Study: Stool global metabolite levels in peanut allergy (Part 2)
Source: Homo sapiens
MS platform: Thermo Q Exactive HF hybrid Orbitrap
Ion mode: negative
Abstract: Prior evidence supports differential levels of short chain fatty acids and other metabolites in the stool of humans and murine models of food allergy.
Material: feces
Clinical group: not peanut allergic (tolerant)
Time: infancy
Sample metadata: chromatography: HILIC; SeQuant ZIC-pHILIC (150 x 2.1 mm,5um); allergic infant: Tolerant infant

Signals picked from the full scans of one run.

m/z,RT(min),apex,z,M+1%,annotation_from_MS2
167.0204,9.78,2.0e6,1,2,
119.0340,9.80,1.3e6,1,2,
100.0394,9.80,1.1e6,1,2,
220.0825,9.80,4.9e5,1,6,
152.9953,9.80,3.2e5,-,-,
101.0234,9.83,1.1e6,1,1,
412.1461,9.91,5.8e5,1,12,
386.1307,9.91,4.6e5,1,12,
165.0398,9.94,3.5e6,1,2,
400.1464,9.94,3.1e6,1,10,
191.0556,9.94,3.0e6,1,5,
206.1031,9.97,3.8e6,1,5,
370.1357,9.97,1.8e6,1,11,
144.1022,9.99,1.8e6,1,3,
85.0284,9.99,3.5e5,1,2,
385.1286,9.99,3.2e5,-,-,
193.0713,10.01,5.7e5,1,5,
149.0447,10.04,1.0e7,1,3,
164.0381,10.04,1.6e6,-,-,
173.0926,10.07,1.3e6,1,4,
212.0672,10.07,3.8e5,1,7,
254.0669,10.09,4.8e5,-,-,
179.0128,10.12,3.4e5,1,6,
256.0594,10.15,1.5e6,1,6,
179.0114,10.17,3.2e5,1,6,
179.0556,10.20,3.5e7,1,7,
359.1196,10.20,1.4e6,1,9,C12H23O12-
102.0550,10.22,8.0e6,1,2,
96.9687,10.25,5.3e6,1,0,
129.0184,10.27,2.9e6,1,3,
202.0717,10.27,2.6e6,1,5,
290.0883,10.29,1.1e6,1,8,
138.0188,10.31,1.2e6,1,3,
217.0482,10.34,8.3e5,1,3,
232.0825,10.36,6.3e5,1,6,
321.0826,10.36,4.6e5,1,11,
157.0362,10.39,3.5e5,1,4,
181.0712,10.45,2.0e6,1,3,
144.9748,10.47,3.9e5,-,-,
308.0990,10.50,7.5e6,1,9,
